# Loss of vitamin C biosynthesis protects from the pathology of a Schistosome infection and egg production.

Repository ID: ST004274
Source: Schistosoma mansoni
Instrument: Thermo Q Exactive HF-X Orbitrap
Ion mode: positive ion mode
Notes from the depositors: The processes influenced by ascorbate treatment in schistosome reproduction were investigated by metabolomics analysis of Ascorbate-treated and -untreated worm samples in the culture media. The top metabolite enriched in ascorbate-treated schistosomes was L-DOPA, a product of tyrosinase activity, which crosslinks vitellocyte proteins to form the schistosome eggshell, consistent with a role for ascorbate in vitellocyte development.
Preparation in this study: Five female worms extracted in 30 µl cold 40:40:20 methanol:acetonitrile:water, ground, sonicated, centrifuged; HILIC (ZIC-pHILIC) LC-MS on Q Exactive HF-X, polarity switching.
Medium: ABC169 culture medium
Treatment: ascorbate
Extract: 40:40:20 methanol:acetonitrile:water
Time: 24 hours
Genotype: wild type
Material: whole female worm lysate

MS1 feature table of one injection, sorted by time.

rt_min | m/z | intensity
1.14 | 226.180 | 5.5e5
1.16 | 766.572 | 1.8e6
1.16 | 884.614 | 1.4e6
1.16 | 766.534 | 1.3e6
1.16 | 98.984 | 1.3e6
1.16 | 316.226 | 1.2e6
1.16 | 254.247 | 1.1e6
1.16 | 848.553 | 8.5e5
1.16 | 132.080 | 7.0e5
1.16 | 880.581 | 6.8e5
1.16 | 77.845 | 5.7e5
1.17 | 230.175 | 1.4e6
1.17 | 463.250 | 9.9e5
1.17 | 103.075 | 9.6e5
1.19 | 226.216 | 1.7e6
1.19 | 223.153 | 1.7e6
1.19 | 857.585 | 1.6e6
1.19 | 90.065 | 1.6e6
1.19 | 792.552 | 1.5e6
1.19 | 724.526 | 1.5e6
1.19 | 730.536 | 1.5e6
1.19 | 141.091 | 1.4e6
1.19 | 207.159 | 1.3e6
1.19 | 742.572 | 1.2e6
1.19 | 716.557 | 1.1e6
1.19 | 778.537 | 9.2e5
1.19 | 253.143 | 6.5e5
1.19 | 90.176 | 5.9e5
1.19 | 195.640 | 5.0e5
1.21 | 796.620 | 1.8e6
1.21 | 244.190 | 1.6e6
1.21 | 94.065 | 1.6e6
1.21 | 886.629 | 1.6e6
1.21 | 198.148 | 1.3e6
1.21 | 198.185 | 1.2e6
1.21 | 74.096 | 9.9e5
1.21 | 84.508 | 9.8e5
1.21 | 800.615 | 9.0e5
1.21 | 216.101 | 8.7e5
1.21 | 87.062 | 8.6e5
1.21 | 826.594 | 8.4e5
1.21 | 214.143 | 7.1e5
1.21 | 388.232 | 6.5e5
1.21 | 77.811 | 6.1e5
1.21 | 89.617 | 5.8e5
1.23 | 824.615 | 1.6e6
1.23 | 771.608 | 1.6e6
1.23 | 202.107 | 1.5e6
1.23 | 169.085 | 1.3e6
1.23 | 718.536 | 1.2e6
1.23 | 816.640 | 9.4e5
1.23 | 89.841 | 7.0e5
1.23 | 300.469 | 6.9e5
1.23 | 168.090 | 5.2e5
1.25 | 608.383 | 1.8e6
1.25 | 558.347 | 1.7e6
1.25 | 602.373 | 1.5e6
1.25 | 272.185 | 1.2e6
1.25 | 744.551 | 9.6e5
1.27 | 721.585 | 1.8e6
1.27 | 652.409 | 1.6e6
1.27 | 174.148 | 1.5e6
1.27 | 180.101 | 1.2e6
1.27 | 646.399 | 1.0e6
1.27 | 183.101 | 9.7e5
1.27 | 139.075 | 9.2e5
1.27 | 179.081 | 8.9e5
1.27 | 93.057 | 7.7e5
1.27 | 200.164 | 7.1e5
1.29 | 86.096 | 1.7e6
1.29 | 673.525 | 1.7e6
1.29 | 158.117 | 1.7e6
1.29 | 186.148 | 1.3e6
1.29 | 165.078 | 1.3e6
1.29 | 108.080 | 1.2e6
1.29 | 434.338 | 1.1e6
1.29 | 506.359 | 1.0e6
1.29 | 538.386 | 9.2e5
1.29 | 247.166 | 8.7e5
1.29 | 202.143 | 8.5e5
1.29 | 156.101 | 6.1e5
1.31 | 188.070 | 1.9e6
1.31 | 231.170 | 1.9e6
1.31 | 233.149 | 1.7e6
1.31 | 240.232 | 1.4e6
1.31 | 454.291 | 1.4e6
1.31 | 144.101 | 1.3e6
1.31 | 206.138 | 8.7e5
1.31 | 530.323 | 8.7e5
1.31 | 151.096 | 8.4e5
1.31 | 130.086 | 7.2e5
1.31 | 120.044 | 6.4e5
1.32 | 269.160 | 5.7e5
1.34 | 74.060 | 1.7e6
1.34 | 90.091 | 1.2e6
1.36 | 243.206 | 1.5e6
1.36 | 627.533 | 1.2e6
1.36 | 218.138 | 8.4e5
1.36 | 339.289 | 8.0e5
1.36 | 188.128 | 7.7e5
1.36 | 241.154 | 5.2e5
1.36 | 76.039 | 4.5e5
1.36 | 162.076 | 3.9e5
1.36 | 265.107 | 3.9e5
1.36 | 392.286 | 3.5e5
1.36 | 196.097 | 3.4e5
1.36 | 213.123 | 3.4e5
1.36 | 77.869 | 3.3e5
1.36 | 124.087 | 3.1e5
1.36 | 149.096 | 2.8e5
1.36 | 147.112 | 2.8e5
1.38 | 274.083 | 5.6e5
1.38 | 113.059 | 5.0e5
1.38 | 70.065 | 4.3e5
1.42 | 118.122 | 1.7e6
1.42 | 330.227 | 1.4e6
1.42 | 445.232 | 1.1e6
1.42 | 220.117 | 8.5e5
1.42 | 95.060 | 7.9e5
1.42 | 217.133 | 5.8e5
1.42 | 330.190 | 4.6e5
1.42 | 165.051 | 4.6e5
1.42 | 401.158 | 4.1e5
1.42 | 206.057 | 4.0e5
1.42 | 159.080 | 3.9e5
1.42 | 109.076 | 2.8e5
1.42 | 179.106 | 2.3e5
1.42 | 258.170 | 2.3e5
1.42 | 199.132 | 2.1e5
1.42 | 141.110 | 1.9e5
1.44 | 285.122 | 9.1e5
1.44 | 599.389 | 5.9e5
1.44 | 319.186 | 5.6e5
1.44 | 204.122 | 5.0e5
1.44 | 119.085 | 4.8e5
1.44 | 116.107 | 4.6e5
1.44 | 98.060 | 3.6e5
1.44 | 846.538 | 2.8e5
1.44 | 166.072 | 2.5e5
1.44 | 263.081 | 2.4e5
1.44 | 166.099 | 2.1e5
1.44 | 317.323 | 2.1e5
1.44 | 426.138 | 1.9e5
1.44 | 151.148 | 1.8e5
1.46 | 429.088 | 4.3e5
1.46 | 146.081 | 3.7e5
1.46 | 111.055 | 2.8e5
1.46 | 142.122 | 1.7e5
1.46 | 463.145 | 1.6e5
1.48 | 297.123 | 2.0e5
1.50 | 166.092 | 7.7e5
1.50 | 182.081 | 2.5e5
1.50 | 211.107 | 1.3e5
1.51 | 268.103 | 1.6e6
1.51 | 166.090 | 1.0e6
1.51 | 125.071 | 3.4e5
1.51 | 844.524 | 2.2e5
1.51 | 401.340 | 1.7e5
1.51 | 447.116 | 1.2e5
1.53 | 116.070 | 1.9e6
1.53 | 136.061 | 1.8e6
1.53 | 166.046 | 5.9e5
1.53 | 166.091 | 5.7e5
1.53 | 446.119 | 2.4e5
1.53 | 221.116 | 1.6e5
1.53 | 135.116 | 1.5e5
1.53 | 191.106 | 1.4e5
1.53 | 190.049 | 1.4e5
1.53 | 665.459 | 1.4e5
1.53 | 194.081 | 1.4e5
1.55 | 462.145 | 6.6e5
1.55 | 250.050 | 5.6e5
1.55 | 820.523 | 4.7e5
1.55 | 83.061 | 3.6e5
1.55 | 582.471 | 2.5e5
1.55 | 798.594 | 2.1e5
1.55 | 420.201 | 1.4e5
1.55 | 634.479 | 1.3e5
1.55 | 198.149 | 1.3e5
1.57 | 131.118 | 1.0e6
1.57 | 234.076 | 7.9e5
1.57 | 353.116 | 5.7e5
1.57 | 305.124 | 5.1e5
1.57 | 446.235 | 2.2e5
1.57 | 332.206 | 1.8e5
1.57 | 223.063 | 1.7e5
1.57 | 237.123 | 1.5e5
1.57 | 110.060 | 1.5e5
1.57 | 236.141 | 1.2e5
1.59 | 318.218 | 2.9e5
1.59 | 198.087 | 2.8e5
1.59 | 183.091 | 2.8e5
1.59 | 215.139 | 2.4e5
1.59 | 468.440 | 2.1e5
1.59 | 300.200 | 1.9e5
1.59 | 722.508 | 1.6e5
1.59 | 166.074 | 1.5e5
1.59 | 782.621 | 1.5e5
1.59 | 385.152 | 1.4e5
1.59 | 168.093 | 1.4e5
1.59 | 339.289 | 1.2e5
1.61 | 114.066 | 2.4e5
1.61 | 284.206 | 1.3e5
1.61 | 265.106 | 1.1e5
1.63 | 181.026 | 1.7e6
1.63 | 445.119 | 8.1e5
1.63 | 269.107 | 1.7e5
1.63 | 166.093 | 1.5e5
1.63 | 221.084 | 1.1e5
1.65 | 376.233 | 2.1e5
1.65 | 196.097 | 1.7e5
1.65 | 369.181 | 1.4e5
1.65 | 441.129 | 1.3e5
1.65 | 113.096 | 1.3e5
1.65 | 385.163 | 1.2e5
1.67 | 90.065 | 1.9e5
1.67 | 432.248 | 1.4e5
1.67 | 721.557 | 1.3e5
1.67 | 518.319 | 1.2e5
1.68 | 792.588 | 2.0e5
1.68 | 136.021 | 2.0e5
1.68 | 866.654 | 1.9e5
1.68 | 568.456 | 1.8e5
1.68 | 125.059 | 1.6e5
1.68 | 887.633 | 1.5e5
1.68 | 774.629 | 1.1e5
1.68 | 166.101 | 9.8e4
1.72 | 198.052 | 8.8e5
1.72 | 166.083 | 5.0e5
1.72 | 176.139 | 3.2e5
1.72 | 93.057 | 2.0e5
1.72 | 180.065 | 1.9e5
1.72 | 695.357 | 1.5e5
1.72 | 111.091 | 1.2e5
1.72 | 110.104 | 9.8e4
1.72 | 791.623 | 9.7e4
1.74 | 371.100 | 4.0e5
1.74 | 166.126 | 2.8e5
1.74 | 118.077 | 2.3e5
1.74 | 419.315 | 1.1e5
1.74 | 447.117 | 1.0e5
1.76 | 185.092 | 1.8e5
1.76 | 109.076 | 1.1e5
1.78 | 639.310 | 1.5e5
1.78 | 168.123 | 1.3e5
1.80 | 138.055 | 1.8e6
1.80 | 130.050 | 2.6e5
1.80 | 399.250 | 1.9e5
1.80 | 849.559 | 1.7e5
1.82 | 110.060 | 2.1e5
1.82 | 127.075 | 1.5e5
1.82 | 458.347 | 1.2e5
1.84 | 355.069 | 1.8e5
1.84 | 89.071 | 1.4e5
1.86 | 805.553 | 5.1e5
1.86 | 844.524 | 2.4e5
1.86 | 78.955 | 2.1e5
1.86 | 793.555 | 2.0e5
1.86 | 752.557 | 1.8e5
1.86 | 128.080 | 1.7e5
1.86 | 117.102 | 1.6e5
1.86 | 403.175 | 1.4e5
1.86 | 77.822 | 1.2e5
1.87 | 219.133 | 3.7e5
1.87 | 162.112 | 3.4e5
1.87 | 104.992 | 2.3e5
1.87 | 96.044 | 2.1e5
1.87 | 165.078 | 2.0e5
1.87 | 799.543 | 1.6e5
1.87 | 770.566 | 1.5e5
1.87 | 160.133 | 1.2e5
1.89 | 254.174 | 4.5e5
1.89 | 304.299 | 3.2e5
1.89 | 828.550 | 2.9e5
1.89 | 300.470 | 2.0e5
1.89 | 127.086 | 1.8e5
1.89 | 374.216 | 1.8e5
1.89 | 244.201 | 1.5e5
1.89 | 767.574 | 1.2e5
1.89 | 77.867 | 1.2e5
1.89 | 268.263 | 1.1e5
1.91 | 171.149 | 1.2e6
1.91 | 212.200 | 1.9e5
1.91 | 142.122 | 1.8e5
1.91 | 300.472 | 1.7e5
1.91 | 72.081 | 1.7e5
1.93 | 130.159 | 9.6e5
1.93 | 122.081 | 5.7e5
1.93 | 119.083 | 4.4e5
1.93 | 239.105 | 4.0e5
1.93 | 223.107 | 2.9e5
1.93 | 185.128 | 2.7e5
1.93 | 854.567 | 2.1e5
1.93 | 106.065 | 1.5e5
1.95 | 235.118 | 1.3e6
1.95 | 105.042 | 7.9e5
1.95 | 243.182 | 5.0e5
1.95 | 163.122 | 4.4e5
1.95 | 108.080 | 3.3e5
1.95 | 233.149 | 3.3e5
1.95 | 166.082 | 3.0e5
1.95 | 129.103 | 2.2e5
1.95 | 755.540 | 2.0e5
1.95 | 166.047 | 1.9e5
1.95 | 882.598 | 1.9e5
1.95 | 166.126 | 1.8e5
1.95 | 260.160 | 1.6e5
1.95 | 77.845 | 1.2e5
1.95 | 124.052 | 1.1e5
1.97 | 184.169 | 7.6e5
1.97 | 225.419 | 3.6e5
1.97 | 798.592 | 1.4e5
1.97 | 77.811 | 1.2e5
1.99 | 118.079 | 4.2e5
1.99 | 128.134 | 4.0e5
1.99 | 133.105 | 1.9e5
1.99 | 139.058 | 1.2e5
2.01 | 118.065 | 2.9e5
2.01 | 118.075 | 2.9e5
2.01 | 123.058 | 2.6e5
2.01 | 246.144 | 1.4e5
2.01 | 84.064 | 1.4e5
2.03 | 195.122 | 5.3e5
2.03 | 151.096 | 3.8e5
2.03 | 118.425 | 1.7e5
2.03 | 81.987 | 1.4e5
2.03 | 84.507 | 1.3e5
2.05 | 118.110 | 1.4e6
2.05 | 222.052 | 5.3e5
2.05 | 128.104 | 3.4e5
2.05 | 750.541 | 2.9e5
2.05 | 128.126 | 2.8e5
2.05 | 74.060 | 2.6e5
2.05 | 170.128 | 2.6e5
2.05 | 199.180 | 2.5e5
2.05 | 155.154 | 2.4e5
2.05 | 821.588 | 1.7e5
2.05 | 300.200 | 1.5e5
2.05 | 136.063 | 1.4e5
2.08 | 168.122 | 2.0e5
2.08 | 752.557 | 1.9e5
2.08 | 793.556 | 1.3e5
2.08 | 102.055 | 1.2e5
2.10 | 150.112 | 4.0e5
2.10 | 156.138 | 3.5e5
2.10 | 160.133 | 2.2e5
2.10 | 824.613 | 2.1e5
2.10 | 98.060 | 2.0e5
2.10 | 185.173 | 1.3e5
2.10 | 732.587 | 9.6e4
2.12 | 225.418 | 3.3e5
2.12 | 775.602 | 2.0e5
2.12 | 186.149 | 1.8e5
2.12 | 764.521 | 1.5e5
2.12 | 77.867 | 1.3e5
2.14 | 274.273 | 2.6e5
2.14 | 205.118 | 1.9e5
2.14 | 927.676 | 1.9e5
2.14 | 172.152 | 1.4e5
2.14 | 176.139 | 1.4e5
2.14 | 283.174 | 1.3e5
2.14 | 237.123 | 1.2e5
2.16 | 118.063 | 9.3e5
2.16 | 720.552 | 2.9e5
2.16 | 405.209 | 1.2e5
2.16 | 317.324 | 1.1e5
2.16 | 97.039 | 9.9e4
2.18 | 773.588 | 1.6e5
2.18 | 264.231 | 1.4e5
2.18 | 854.568 | 1.2e5
2.18 | 288.253 | 1.1e5
2.20 | 540.424 | 1.5e5
2.20 | 118.100 | 1.4e5
2.20 | 798.593 | 1.2e5
2.20 | 818.568 | 1.0e5
2.20 | 173.136 | 9.1e4
2.20 | 195.087 | 8.4e4
2.22 | 899.646 | 2.8e5
2.22 | 736.574 | 2.0e5
2.22 | 554.440 | 1.6e5
2.22 | 721.556 | 1.4e5
2.22 | 795.607 | 1.3e5
2.22 | 302.195 | 1.2e5
2.22 | 748.611 | 1.1e5
2.22 | 114.066 | 1.1e5
2.24 | 102.091 | 1.8e6
2.24 | 157.045 | 1.7e5
2.24 | 117.749 | 1.3e5
2.24 | 884.613 | 1.1e5
2.24 | 192.138 | 9.9e4
2.24 | 85.076 | 9.5e4
2.25 | 90.055 | 1.1e6
2.25 | 846.539 | 1.3e5
2.27 | 168.065 | 2.9e5
2.29 | 742.574 | 1.2e5
2.31 | 256.175 | 1.1e5
2.31 | 391.283 | 8.1e4
2.31 | 87.062 | 6.3e4
2.33 | 98.071 | 7.7e5
2.33 | 158.154 | 1.6e5
